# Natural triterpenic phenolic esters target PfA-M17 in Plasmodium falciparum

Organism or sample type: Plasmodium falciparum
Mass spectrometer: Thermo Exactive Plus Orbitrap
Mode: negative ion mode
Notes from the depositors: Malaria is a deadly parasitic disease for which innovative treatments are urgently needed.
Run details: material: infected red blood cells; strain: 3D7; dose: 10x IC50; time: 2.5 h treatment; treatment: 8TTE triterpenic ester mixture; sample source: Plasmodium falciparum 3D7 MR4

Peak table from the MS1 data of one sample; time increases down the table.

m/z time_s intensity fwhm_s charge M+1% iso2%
275.020 795 1.1e6 5 1 10 -
344.242 795 5.3e5 14 1 20 -
145.086 796 2.6e6 6 - - -
215.016 796 6.4e5 5 - - -
184.097 796 4.1e5 57 - - -
134.017 796 3.4e6 4 - - -
259.128 797 1.9e6 6 1 12 -
160.024 799 2.5e6 3 - - -
112.985 799 5.7e5 11 - - -
228.159 800 8.0e5 187 - - -
242.211 800 2.9e6 21 1 15 -
156.102 800 2.5e6 52 1 10 -
219.086 800 7.7e5 6 - - -
135.011 800 7.2e5 5 - - -
282.206 801 5.0e5 47 - - -
191.087 801 3.9e5 3 - - -
161.081 801 2.5e6 3 - - -
274.165 802 3.7e6 44 - - -
172.097 802 3.5e6 28 - - -
272.222 802 5.2e5 24 - - -
129.019 805 2.8e6 8 - - -
190.054 805 1.2e6 5 1 11 -
219.086 805 8.4e5 10 - - -
231.178 805 7.0e5 26 - - -
273.094 805 4.4e5 10 1 11 -
230.138 805 4.4e5 76 1 14 -
145.050 807 1.6e6 6 1 7 -
187.097 808 1.4e6 7 1 11 -
275.168 808 5.6e5 41 - - -
174.040 808 7.6e5 6 - - -
275.087 809 2.6e6 6 1 11 -
243.061 810 3.8e5 6 - - -
143.070 810 3.9e6 12 1 8 -
245.076 810 1.4e6 5 1 9 -
286.164 810 8.7e5 24 - - -
188.056 811 2.5e6 5 1 7 -
231.061 811 1.9e6 5 1 9 -
131.071 811 1.3e6 16 - - -
128.017 811 9.3e5 6 - - -
210.149 811 7.9e5 36 1 15 -
243.122 811 5.7e5 12 1 17 -
149.008 811 5.3e5 5 - - -
317.195 811 4.8e5 23 - - -
144.102 811 4.0e5 30 - - -
226.144 812 4.1e6 6 1 13 -
157.086 812 7.0e5 78 - - -
302.196 812 6.9e5 46 - - -
185.081 812 5.2e5 17 - - -
219.122 812 4.4e5 47 - - -
292.175 812 7.8e5 28 1 15 -
289.164 813 2.3e6 25 - - -
604.067 813 9.6e5 6 1 18 -
587.027 814 5.7e5 6 1 20 -
158.081 815 8.4e5 13 1 8 -
163.024 815 8.2e5 6 - - -
214.144 815 7.9e5 28 - - -
145.013 816 3.9e6 2 - - -
606.071 816 3.8e6 6 1 18 5
233.157 816 1.5e6 27 - - -
143.034 816 6.2e5 7 - - -
290.167 816 3.8e5 26 - - -
212.128 816 1.0e6 15 - - -
386.031 816 5.9e5 5 1 11 -
268.227 817 5.7e5 9 1 19 -
199.006 817 5.6e5 6 - - -
359.290 817 5.0e5 13 - - -
328.248 818 1.2e6 8 1 20 -
272.149 818 4.4e5 17 - - -
299.269 818 4.3e5 12 1 16 -
376.134 819 5.0e5 6 1 17 -
142.086 820 1.3e6 22 - - -
288.180 820 1.1e6 78 1 18 -
182.117 820 7.5e5 17 - - -
218.138 821 4.1e6 29 - - -
260.149 821 1.7e6 30 1 14 -
256.190 821 1.2e6 17 - - -
172.133 821 1.1e6 16 - - -
155.071 821 9.9e5 14 - - -
219.086 821 7.4e5 10 - - -
232.045 821 7.3e5 5 1 10 -
127.076 821 6.8e5 32 - - -
275.149 821 5.1e5 146 - - -
159.065 821 2.4e6 10 1 8 -
136.076 821 1.4e6 8 1 9 -
196.937 821 1.2e6 8 - - -
299.232 821 8.3e5 28 - - -
145.050 822 1.3e6 8 1 8 -
161.045 822 9.2e5 6 1 6 -
275.016 823 3.4e6 2 - - -
149.008 823 1.7e6 5 1 4 -
163.024 823 1.7e6 2 1 6 -
548.864 823 8.9e5 17 - - -
402.009 823 5.8e5 3 - - -
245.076 823 5.7e5 5 1 11 -
145.050 824 1.5e6 4 1 8 -
127.585 824 1.7e6 2 - - -
450.979 825 1.4e6 5 - - -
189.076 825 1.1e6 10 1 9 -
193.034 825 3.7e5 10 - - -
158.949 825 4.0e5 3 - - -
138.970 826 8.7e5 3 - - -
358.904 827 1.9e6 9 - - -
966.789 827 1.1e6 6 1 20 -
651.408 827 8.0e5 7 1 13 -
214.968 827 4.6e5 13 - - -
199.956 827 4.3e5 15 - - -
615.365 827 4.0e5 7 2 105 -
155.070 827 3.9e5 3 - - -
127.585 827 2.3e6 5 - - -
915.352 827 1.2e6 7 1 14 -
160.024 827 1.0e6 6 - - -
703.347 827 9.6e5 6 - - -
181.990 827 4.2e5 5 - - -
827.371 828 1.3e6 7 1 16 -
138.970 828 1.0e6 2 - - -
174.626 828 6.8e5 6 - - -
943.383 828 6.7e5 6 1 16 -
879.309 828 3.9e5 7 2 137 -
184.984 828 3.1e6 2 - - -
143.070 828 2.0e6 5 - - -
200.952 828 1.7e6 14 - - -
174.972 828 1.5e6 5 - - -
739.389 828 1.2e6 7 - - -
534.867 828 9.1e5 7 - - -
174.978 828 8.9e5 5 - - -
174.932 828 7.8e5 10 - - -
174.941 828 7.5e5 3 - - -
791.328 828 6.6e5 6 2 94 -
357.908 828 5.4e5 9 - - -
855.402 828 5.2e5 7 - - -
174.892 829 1.5e6 3 - - -
174.935 829 8.3e5 4 - - -
174.960 829 2.5e6 7 - - -
127.586 829 1.8e6 3 - - -
174.961 829 1.2e6 7 - - -
174.986 829 4.2e5 6 - - -
275.087 829 4.0e5 5 - - -
143.071 830 1.7e6 3 - - -
536.911 831 1.3e6 5 - - -
175.019 831 1.1e6 5 - - -
174.972 831 1.1e6 3 - - -
174.941 831 6.3e5 3 - - -
526.865 831 5.0e5 4 - - -
370.977 832 1.9e6 4 1 8 -
174.938 832 8.1e5 4 - - -
174.980 832 4.1e5 8 - - -
205.034 833 9.2e5 11 - - -
136.076 833 8.7e5 14 - - -
127.076 833 4.3e5 9 - - -
175.020 833 5.5e5 25 - - -
131.071 834 3.3e6 5 - - -
147.029 834 5.5e5 6 - - -
204.998 834 4.1e5 6 - - -
232.154 835 3.1e6 6 - - -
159.065 835 2.1e6 8 1 9 -
161.081 835 8.9e5 11 - - -
274.980 835 8.6e5 3 1 7 -
174.972 835 8.1e5 2 - - -
202.035 835 5.9e5 5 1 12 -
704.228 835 4.3e5 6 1 34 -
282.951 836 1.7e6 3 - - -
194.926 836 1.5e6 2 - - -
528.265 836 1.1e6 6 1 28 5
227.175 837 7.6e5 4 - - -
264.951 837 4.5e5 6 - - -
232.154 837 3.6e6 3 - - -
196.922 837 1.0e6 2 - - -
174.892 837 4.9e5 17 - - -
218.138 838 3.5e6 11 - - -
402.993 838 1.6e6 6 1 9 -
111.081 838 7.5e5 3 - - -
232.045 839 1.0e6 6 1 9 -
624.849 839 8.5e5 6 - - -
442.015 839 6.8e5 6 1 11 -
174.973 839 5.8e5 3 - - -
196.922 839 1.5e6 3 - - -
143.070 839 9.3e5 4 - - -
370.889 839 4.1e5 3 - - -
140.966 840 8.3e5 5 - - -
115.039 840 7.0e5 9 - - -
338.987 840 3.8e6 7 1 7 3
270.975 841 3.2e6 5 1 6 5
111.081 841 3.2e6 3 - - -
191.019 841 2.1e6 9 - - -
111.008 841 1.7e6 6 1 5 -
154.998 841 1.4e6 6 1 7 -
514.950 841 1.2e6 9 1 9 -
141.055 841 1.1e6 3 - - -
174.084 841 3.2e6 3 - - -
742.064 841 1.7e6 6 1 25 8
205.034 841 9.8e5 3 1 8 -
168.990 841 5.6e5 6 - - -
918.027 841 4.8e5 6 1 36 -
145.086 842 1.9e6 3 - - -
348.971 842 5.8e5 7 - - -
218.138 843 3.6e6 5 - - -
246.060 843 3.3e6 2 - - -
203.055 843 7.3e5 7 1 10 -
368.997 843 6.3e5 5 1 9 -
350.930 843 4.2e5 10 - - -
141.055 844 1.8e6 5 1 8 -
174.938 844 4.7e5 5 - - -
347.169 844 1.1e6 6 1 19 -
174.961 844 7.6e5 9 - - -
406.242 844 4.4e5 8 - - -
174.893 844 4.3e5 9 - - -
218.138 845 3.3e6 45 - - -
202.107 845 7.4e5 9 1 11 -
156.074 845 1.5e6 6 1 5 -
374.877 845 9.3e5 10 - - -
350.910 845 5.0e5 12 - - -
192.022 846 2.8e6 2 - - -
191.014 847 7.1e5 2 - - -
302.232 848 4.1e6 10 1 17 -
174.972 848 4.5e5 5 - - -
131.071 848 3.5e6 10 1 6 -
260.149 848 1.4e6 56 - - -
200.128 848 8.6e5 27 - - -
320.976 848 8.3e5 5 - - -
154.965 848 4.2e5 5 - - -
129.091 848 4.1e5 7 - - -
174.959 849 1.1e6 18 - - -
366.982 849 9.7e5 6 1 9 -
372.310 849 5.2e5 11 1 29 -
175.096 849 3.0e6 2 - - -
174.959 849 1.8e6 14 - - -
284.258 849 1.0e6 11 1 20 -
191.022 851 9.7e5 7 - - -
275.016 851 6.2e5 5 - - -
268.227 851 5.3e5 7 1 25 -
256.190 851 3.9e5 28 - - -
174.939 851 4.2e5 3 - - -
217.015 852 4.0e5 14 - - -
176.935 854 7.1e5 6 - - -
304.175 855 2.7e6 15 1 16 -
276.987 855 2.3e6 5 1 6 -
272.222 855 9.3e5 10 1 17 -
342.937 855 9.4e5 5 - - -
142.087 855 6.0e5 34 - - -
161.081 856 3.2e6 9 1 8 -
166.974 856 2.7e6 5 1 4 5
230.175 856 1.0e6 60 - - -
200.164 856 4.8e5 65 - - -
264.941 856 4.0e5 5 - - -
474.031 856 7.4e5 6 1 11 -
232.118 857 6.4e5 63 - - -
286.237 858 4.0e6 11 1 17 -
601.983 858 2.1e6 5 1 10 -
143.071 859 1.7e6 13 1 9 5
338.987 859 1.1e6 7 1 8 -
159.065 860 9.9e5 44 - - -
203.055 860 5.3e5 8 - - -
203.091 861 6.0e5 16 - - -
212.128 861 8.4e5 24 - - -
146.089 862 3.9e6 7 1 4 -
205.034 862 1.2e6 6 1 10 -
157.086 863 3.5e6 7 1 9 -
378.248 863 6.4e5 7 1 25 -
261.133 863 4.2e5 50 - - -
174.952 864 1.1e6 10 - - -
182.987 865 3.7e6 5 - - -
174.952 866 1.1e6 22 - - -
331.175 866 4.3e5 7 - - -
175.096 867 3.5e6 4 - - -
174.959 867 9.2e5 5 - - -
339.065 867 6.8e5 6 1 13 -
217.088 867 5.2e5 6 - - -
384.237 867 7.8e5 6 1 21 -
211.096 867 5.7e5 8 - - -
329.159 867 4.7e5 6 1 17 -
314.196 867 3.8e5 7 1 21 -
388.232 868 1.7e6 6 1 23 -
163.039 868 5.7e5 6 - - -
283.209 868 3.9e5 13 - - -
158.081 868 1.1e6 6 - - -
155.074 868 9.6e5 4 1 16 -
202.144 868 4.3e5 33 - - -
155.075 868 4.1e5 3 - - -
174.959 869 7.2e5 5 - - -
369.274 869 4.6e5 15 1 27 -
114.092 869 3.8e5 50 - - -
243.008 869 7.2e5 20 - - -
112.985 869 6.4e5 25 - - -
174.113 869 4.7e5 60 - - -
268.131 870 1.1e6 18 1 11 35
345.238 871 2.5e6 10 1 18 -
285.217 871 1.3e6 10 1 18 -
292.175 871 1.4e6 20 1 16 -
305.043 872 7.3e5 6 - - -
208.133 872 2.6e6 4 - - -
158.118 873 3.8e6 26 - - -
157.050 873 5.2e5 7 - - -
289.212 873 4.6e5 60 - - -
251.175 874 4.8e5 6 1 17 -
284.149 874 4.1e5 8 1 15 -
300.180 875 6.6e5 25 - - -
154.087 875 5.2e5 22 - - -
172.097 875 3.7e6 5 - - -
219.086 875 4.5e5 60 - - -
256.227 876 6.3e5 10 - - -
208.133 876 3.7e6 7 1 13 -
268.190 876 1.3e6 9 1 17 -
129.055 877 2.4e6 6 1 6 -
127.076 877 2.2e6 46 1 7 -
280.131 877 5.7e5 17 1 13 -
174.959 877 6.1e5 9 - - -
341.316 877 5.6e5 17 1 20 -
228.123 877 3.9e5 15 - - -
244.154 878 2.3e6 41 1 14 -
217.070 878 1.7e6 2 - - -
243.170 879 7.7e5 17 - - -
269.258 879 7.4e5 16 1 19 -
302.159 879 6.7e5 13 1 16 -
121.029 879 3.7e6 2 - - -
329.279 879 1.1e6 32 1 22 -
258.206 880 5.9e5 33 1 18 -
216.123 880 4.4e5 18 - - -
174.959 880 6.3e5 16 - - -
184.133 880 5.7e5 21 1 12 -
174.952 882 7.5e5 10 - - -
196.975 882 7.0e5 5 - - -
237.160 883 4.3e5 7 - - -
422.086 883 1.1e6 5 1 15 -
345.274 883 5.4e5 22 - - -
205.071 883 4.9e5 5 - - -
233.102 884 2.6e6 49 - - -
210.149 884 9.3e5 13 1 13 -
285.181 884 4.3e5 16 - - -
187.060 884 8.3e5 6 1 10 -
242.139 885 7.2e5 41 1 16 -
275.149 886 4.9e5 74 - - -
170.118 886 1.6e6 55 - - -
169.047 886 7.5e5 46 - - -
457.601 886 3.7e5 5 - - -
213.160 888 4.8e5 26 - - -
178.123 888 4.6e5 16 - - -
187.096 888 2.8e6 4 - - -
330.227 888 3.9e5 15 1 21 -
230.138 889 1.5e6 6 1 12 -
198.112 889 1.3e6 47 1 11 -
284.222 889 1.0e6 9 - - -
159.098 889 7.9e5 3 - - -
196.133 889 4.5e5 13 - - -
143.107 890 6.2e5 9 - - -
174.952 890 5.8e5 10 - - -
180.102 890 3.8e5 25 - - -
264.136 890 1.6e6 17 1 16 -
343.258 890 5.5e5 28 - - -
332.206 890 3.9e5 28 - - -
143.071 891 2.8e6 10 1 8 -
316.211 891 1.9e6 14 - - -
224.055 891 4.8e5 5 - - -
305.043 891 2.2e6 6 1 11 5
343.097 891 5.5e5 7 1 15 -
203.109 892 7.5e5 7 - - -
282.206 892 3.6e6 11 1 17 -
392.264 892 2.0e6 6 1 19 -
242.211 892 1.0e6 14 - - -
221.119 892 6.1e5 6 - - -
225.160 892 5.3e5 11 1 19 -
358.222 892 4.8e5 9 1 25 -
357.047 892 4.1e5 7 - - -
315.180 893 1.4e6 5 1 17 -
241.104 893 6.8e5 7 - - -
327.197 893 5.4e5 5 1 19 -
191.091 894 3.7e6 6 - - -
384.237 894 1.3e6 6 1 24 -
224.128 894 6.0e5 17 - - -
404.263 894 4.3e5 7 1 25 -
141.091 894 1.1e6 16 1 11 -
333.190 894 6.6e5 8 - - -
186.076 894 4.4e5 7 - - -
191.019 895 3.8e6 5 - - -
226.995 895 5.7e5 5 - - -
258.133 895 4.7e5 37 - - -
341.037 895 4.0e5 5 - - -
386.253 896 1.4e6 5 1 23 -
344.279 896 8.9e5 44 - - -
317.195 896 5.3e5 6 1 15 -
266.133 896 5.3e5 17 - - -
298.201 896 4.0e5 14 1 19 -
226.144 896 2.7e6 9 1 14 -
286.165 896 1.3e6 8 1 16 -
165.018 898 2.1e6 2 - - -
139.076 898 7.7e5 8 1 7 -
214.180 898 2.9e6 4 - - -
204.123 898 5.0e5 16 - - -
240.159 899 9.4e5 7 1 14 -
304.194 899 4.7e5 13 - - -
191.019 901 3.2e6 3 - - -
303.191 901 3.0e6 13 - - -
200.985 901 5.7e5 5 - - -
144.102 902 9.6e5 17 - - -
174.952 902 4.9e5 5 - - -
229.163 902 3.9e5 49 - - -
144.066 904 3.2e6 2 1 10 -
142.123 904 3.2e6 12 - - -
156.945 904 2.6e6 10 - - -
174.952 904 5.1e5 5 - - -
173.085 904 5.2e5 2 - - -
